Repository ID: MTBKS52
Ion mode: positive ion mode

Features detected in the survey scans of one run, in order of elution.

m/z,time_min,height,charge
629.574,17.15,5.1e1,-
496.481,17.15,4.7e1,-
559.489,17.15,4.3e1,-
527.535,17.15,3.6e1,-
495.464,17.15,2.5e1,-
313.221,17.15,1.7e1,-
510.497,17.16,7.0e1,-
492.449,17.16,3.4e1,-
484.469,17.16,3.3e1,-
625.516,17.16,3.2e1,-
906.800,17.16,2.8e1,-
519.460,17.16,2.7e1,-
500.513,17.16,2.6e1,-
103.954,17.16,2.6e1,-
557.589,17.16,1.9e1,-
391.278,17.16,1.8e1,-
704.687,17.17,6.6e1,-
675.650,17.17,5.7e1,-
726.673,17.17,4.1e1,-
537.907,17.17,3.6e1,-
673.880,17.17,2.9e1,-
677.650,17.17,5.5e1,-
687.653,17.17,5.1e1,-
517.419,17.17,2.8e1,-
512.509,17.18,7.0e1,1
625.635,17.18,4.5e1,-
560.509,17.19,6.9e1,-
615.544,17.19,6.0e1,-
684.628,17.19,5.8e1,-
669.596,17.19,5.4e1,-
561.506,17.19,4.7e1,-
494.464,17.19,4.3e1,-
469.911,17.19,3.8e1,-
511.492,17.19,3.4e1,-
484.479,17.19,3.4e1,-
480.455,17.19,3.0e1,-
663.653,17.20,6.3e1,-
508.470,17.20,6.2e1,-
551.520,17.20,6.0e1,-
583.583,17.20,5.0e1,-
406.331,17.20,4.7e1,-
703.662,17.20,4.4e1,-
533.477,17.20,3.4e1,-
741.863,17.20,2.8e1,-
841.803,17.20,1.8e1,-
462.407,17.20,1.2e1,-
718.699,17.21,6.0e1,-
586.532,17.21,5.9e1,-
572.508,17.21,5.4e1,-
575.520,17.21,5.3e1,-
157.081,17.21,4.4e1,-
482.459,17.21,3.5e1,-
974.796,17.21,3.1e1,-
129.986,17.21,3.1e1,-
796.755,17.21,1.5e1,-
102.090,17.21,1.4e1,-
705.667,17.22,5.6e1,-
498.893,17.22,5.6e1,-
506.456,17.22,3.9e1,-
542.551,17.22,3.6e1,1
583.472,17.22,3.1e1,-
503.418,17.22,2.0e1,-
491.412,17.22,1.6e1,-
546.491,17.23,5.8e1,-
469.920,17.23,4.8e1,-
441.300,17.23,4.1e1,-
711.647,17.23,3.6e1,-
750.763,17.23,2.8e1,-
507.463,17.23,2.8e1,-
643.577,17.23,5.6e1,-
748.528,17.24,6.2e1,-
753.417,17.24,6.1e1,1
521.473,17.24,4.1e1,-
778.525,17.24,3.3e1,-
870.763,17.24,3.3e1,-
498.901,17.25,6.7e1,-
498.489,17.25,4.1e1,-
569.567,17.25,3.9e1,-
527.522,17.25,3.5e1,-
544.473,17.25,3.3e1,-
681.695,17.25,3.2e1,-
605.884,17.25,2.5e1,-
1083.767,17.26,6.3e1,-
770.838,17.26,5.3e1,-
819.532,17.26,3.4e1,-
774.552,17.26,2.8e1,-
509.467,17.26,2.8e1,-
401.929,17.26,2.6e1,-
537.905,17.26,2.5e1,-
615.540,17.27,5.8e1,-
731.488,17.27,4.1e1,-
685.641,17.27,4.0e1,-
634.864,17.28,6.2e1,-
686.655,17.28,6.0e1,-
629.563,17.28,5.5e1,-
525.510,17.28,4.5e1,-
514.526,17.28,3.6e1,-
720.710,17.28,5.1e1,-
671.595,17.28,5.0e1,-
537.511,17.28,4.8e1,-
569.447,17.28,1.9e1,-
834.700,17.29,1.8e1,-
765.770,17.29,1.6e1,-
802.772,17.30,5.0e1,-
701.653,17.30,5.0e1,-
746.737,17.30,3.3e1,-
422.336,17.31,6.7e1,-
838.821,17.31,4.2e1,-
355.276,17.31,3.2e1,-
731.696,17.31,2.7e1,-
1006.731,17.31,2.4e1,-
512.508,17.32,5.2e1,-
605.900,17.32,3.1e1,-
770.832,17.33,6.9e1,-
700.646,17.33,6.5e1,-
643.585,17.33,6.0e1,-
744.713,17.33,4.5e1,-
756.697,17.33,3.8e1,-
740.705,17.33,2.9e1,-
661.635,17.34,6.5e1,-
570.579,17.34,5.8e1,-
706.702,17.34,5.7e1,-
683.614,17.34,4.8e1,-
698.655,17.34,4.8e1,-
469.917,17.34,4.4e1,-
521.478,17.34,4.1e1,-
519.461,17.34,3.2e1,-
493.442,17.34,3.1e1,-
102.125,17.34,2.2e1,-
716.694,17.34,6.2e1,-
577.542,17.34,6.1e1,-
586.521,17.34,6.1e1,-
691.659,17.34,5.6e1,-
406.320,17.34,4.9e1,-
687.640,17.34,4.9e1,-
760.735,17.34,4.2e1,-
498.496,17.34,3.9e1,-
447.899,17.34,3.0e1,-
597.592,17.35,5.7e1,-
573.491,17.35,4.8e1,-
701.670,17.35,3.9e1,-
724.688,17.35,3.6e1,-
515.406,17.35,2.9e1,-
480.442,17.35,2.8e1,-
136.019,17.35,1.2e1,-
553.537,17.36,6.5e1,-
718.714,17.36,6.0e1,-
525.523,17.36,5.6e1,-
575.525,17.36,5.2e1,-
523.493,17.36,4.3e1,-
533.475,17.36,4.2e1,-
802.764,17.36,4.1e1,-
494.458,17.36,3.7e1,-
537.907,17.36,3.4e1,-
868.770,17.36,1.4e1,-
549.503,17.37,5.6e1,-
730.702,17.37,5.2e1,-
555.549,17.37,4.1e1,-
741.859,17.37,2.7e1,-
698.212,17.37,2.3e1,-
628.568,17.38,6.8e1,-
146.978,17.38,3.6e1,-
504.439,17.38,2.7e1,-
341.266,17.38,2.2e1,-
496.481,17.39,4.7e1,-
599.510,17.39,3.3e1,-
651.855,17.39,2.3e1,-
143.065,17.39,1.9e1,-
476.403,17.39,1.4e1,-
563.525,17.39,6.2e1,-
572.506,17.39,5.9e1,-
734.759,17.39,4.7e1,-
559.486,17.39,3.9e1,-
542.549,17.39,3.8e1,-
509.474,17.39,3.5e1,-
464.411,17.39,2.8e1,-
243.943,17.39,2.3e1,-
466.427,17.39,2.2e1,-
462.844,17.39,1.3e1,-
670.608,17.40,6.7e1,-
498.493,17.40,4.8e1,-
575.516,17.40,4.8e1,-
684.191,17.40,3.5e1,-
486.495,17.40,2.3e1,-
537.899,17.40,2.1e1,-
686.184,17.40,1.9e1,-
508.476,17.41,5.1e1,-
701.645,17.41,4.9e1,-
521.471,17.41,4.3e1,-
559.496,17.41,3.1e1,-
527.533,17.41,2.9e1,-
597.478,17.41,2.1e1,-
107.968,17.41,2.0e1,-
619.441,17.41,2.0e1,-
663.646,17.42,6.8e1,-
537.502,17.42,5.3e1,-
518.457,17.42,3.4e1,-
809.855,17.42,2.5e1,-
775.712,17.42,2.4e1,-
789.788,17.42,1.5e1,-
689.645,17.43,6.2e1,-
677.657,17.43,6.1e1,-
583.578,17.43,5.7e1,-
520.474,17.43,5.5e1,-
696.623,17.43,4.7e1,-
535.491,17.43,4.6e1,-
443.333,17.43,3.3e1,-
664.459,17.43,3.1e1,-
566.886,17.44,6.8e1,-
712.652,17.44,5.1e1,-
598.514,17.44,5.1e1,-
547.482,17.44,4.6e1,-
726.686,17.44,3.7e1,-
516.442,17.44,2.3e1,-
753.719,17.44,2.2e1,-
645.598,17.45,6.7e1,-
587.518,17.45,5.3e1,-
838.817,17.45,5.2e1,-
393.295,17.45,2.9e1,-
877.844,17.45,2.9e1,-
447.899,17.45,2.7e1,-
631.576,17.45,6.9e1,-
573.499,17.45,5.2e1,-
770.836,17.45,5.0e1,-
556.565,17.45,4.8e1,-
613.529,17.45,4.4e1,-
401.928,17.45,3.4e1,-
974.797,17.45,3.1e1,-
449.371,17.45,2.3e1,-
385.291,17.45,2.0e1,-
341.267,17.45,1.7e1,-
706.696,17.46,6.2e1,-
570.577,17.46,4.4e1,-
760.752,17.46,4.3e1,-
556.575,17.46,4.2e1,-
682.618,17.46,4.1e1,-
482.466,17.46,2.7e1,-
103.955,17.46,2.3e1,-
657.588,17.47,6.7e1,-
675.643,17.47,6.3e1,-
643.580,17.47,6.1e1,-
589.532,17.47,5.8e1,-
532.474,17.47,5.3e1,-
711.623,17.47,3.2e1,-
476.423,17.47,1.9e1,-
546.490,17.48,6.2e1,-
702.860,17.48,5.9e1,-
708.730,17.48,4.8e1,-
740.673,17.48,3.6e1,-
722.755,17.48,3.2e1,-
401.937,17.48,2.9e1,-
480.444,17.48,2.7e1,-
143.069,17.48,1.6e1,-
575.512,17.49,6.7e1,-
716.682,17.49,5.7e1,-
691.668,17.49,5.5e1,-
547.491,17.49,5.3e1,-
569.575,17.49,5.1e1,-
496.470,17.49,4.6e1,-
537.516,17.49,4.4e1,-
712.667,17.49,4.2e1,-
494.467,17.49,4.0e1,-
498.480,17.49,3.9e1,-
492.436,17.49,3.6e1,-
741.868,17.49,2.7e1,-
689.509,17.49,2.3e1,-
553.546,17.50,6.5e1,-
115.084,17.50,6.4e1,-
702.661,17.50,6.4e1,-
508.477,17.50,6.1e1,-
512.507,17.50,5.8e1,-
679.676,17.50,4.8e1,-
694.708,17.50,4.6e1,-
406.320,17.50,4.3e1,-
555.556,17.50,4.1e1,-
713.646,17.50,3.5e1,-
507.454,17.50,3.4e1,-
655.580,17.50,5.5e1,-
413.271,17.50,5.4e1,-
561.507,17.50,5.3e1,-
758.711,17.50,3.6e1,-
735.697,17.50,2.9e1,-
752.663,17.50,2.9e1,-
449.355,17.50,2.2e1,-
765.678,17.50,1.6e1,-
136.017,17.50,1.3e1,-
477.422,17.50,1.3e1,-
642.577,17.51,6.8e1,-
579.553,17.51,6.8e1,-
728.695,17.51,6.2e1,-
668.607,17.51,5.2e1,-
687.653,17.51,4.8e1,-
521.480,17.51,3.2e1,-
725.662,17.51,2.5e1,-
534.500,17.52,5.8e1,-
525.509,17.52,4.4e1,-
559.483,17.52,4.3e1,-
653.664,17.52,4.1e1,-
493.444,17.52,2.8e1,-
500.515,17.52,2.2e1,-
651.646,17.53,6.2e1,-
549.506,17.53,5.6e1,-
532.476,17.53,5.6e1,-
701.650,17.53,5.4e1,-
730.710,17.53,4.8e1,-
466.426,17.53,3.6e1,-
487.351,17.53,3.0e1,-
452.409,17.53,2.4e1,-
313.236,17.53,1.9e1,-
945.816,17.53,1.7e1,-
1045.757,17.53,1.2e1,-
706.691,17.54,6.8e1,-
700.651,17.54,6.0e1,-
586.517,17.54,5.8e1,-
558.489,17.54,4.7e1,-
157.080,17.54,4.6e1,-
625.633,17.54,4.5e1,-
544.475,17.54,3.9e1,-
492.443,17.54,3.1e1,-
684.624,17.55,6.8e1,-
629.566,17.55,5.0e1,-
537.506,17.55,4.9e1,-
546.492,17.55,4.8e1,-
498.496,17.55,4.3e1,-
518.462,17.55,3.3e1,-
491.436,17.55,2.5e1,-
509.480,17.55,2.5e1,-
470.470,17.55,2.0e1,-
575.520,17.56,5.1e1,-
406.327,17.56,3.8e1,-
738.685,17.56,3.3e1,-
754.696,17.56,3.0e1,-
1074.751,17.56,1.8e1,-
744.691,17.56,4.5e1,-
399.306,17.56,2.6e1,-
704.671,17.57,6.8e1,-
721.578,17.57,5.9e1,-
570.585,17.57,3.9e1,-
627.546,17.58,4.8e1,-
484.471,17.58,2.9e1,-
625.503,17.58,2.9e1,-
355.277,17.58,2.2e1,-
734.756,17.59,6.5e1,-
447.901,17.59,4.1e1,-
708.490,17.59,3.9e1,-
569.563,17.60,5.7e1,-
102.128,17.60,5.1e1,-
701.637,17.60,5.1e1,-
732.710,17.60,4.8e1,-
716.695,17.60,4.7e1,-
746.742,17.60,4.5e1,-
573.495,17.60,3.7e1,-
534.487,17.61,5.6e1,-
802.778,17.61,5.5e1,-
640.569,17.61,4.2e1,-
748.716,17.61,3.4e1,-
413.263,17.61,5.7e1,-
870.763,17.61,3.6e1,-
772.781,17.61,2.8e1,-
515.885,17.61,2.7e1,-
799.757,17.61,1.6e1,-
1042.787,17.62,6.2e1,-
157.083,17.62,6.1e1,-
401.932,17.62,3.0e1,-
855.803,17.62,2.9e1,-
1278.676,17.62,2.3e1,-
896.804,17.62,1.4e1,-
781.180,17.63,4.4e1,-
581.572,17.64,6.1e1,-
938.740,17.64,4.2e1,-
1246.733,17.64,4.1e1,-
1142.727,17.64,3.2e1,-
1058.758,17.64,2.3e1,1
798.788,17.64,2.1e1,-
529.440,17.64,1.9e1,-
1110.771,17.65,5.4e1,-
577.541,17.65,4.9e1,-
673.875,17.65,4.2e1,-
558.497,17.65,3.6e1,-
1013.813,17.65,3.0e1,-
1346.675,17.65,2.9e1,-
1314.746,17.65,2.8e1,-
758.733,17.65,2.8e1,-
923.802,17.65,2.2e1,-
393.294,17.65,2.1e1,-
1217.796,17.65,2.1e1,-
294.936,17.65,2.0e1,-
534.493,17.66,5.2e1,-
710.661,17.66,4.9e1,-
699.636,17.66,4.9e1,-
685.621,17.66,4.4e1,-
809.864,17.66,3.5e1,-
537.901,17.66,3.3e1,-
525.496,17.66,3.2e1,-
653.550,17.66,3.1e1,-
583.874,17.66,2.4e1,-
697.635,17.67,5.2e1,-
741.867,17.67,5.2e1,-
539.517,17.67,4.9e1,-
728.674,17.67,4.5e1,-
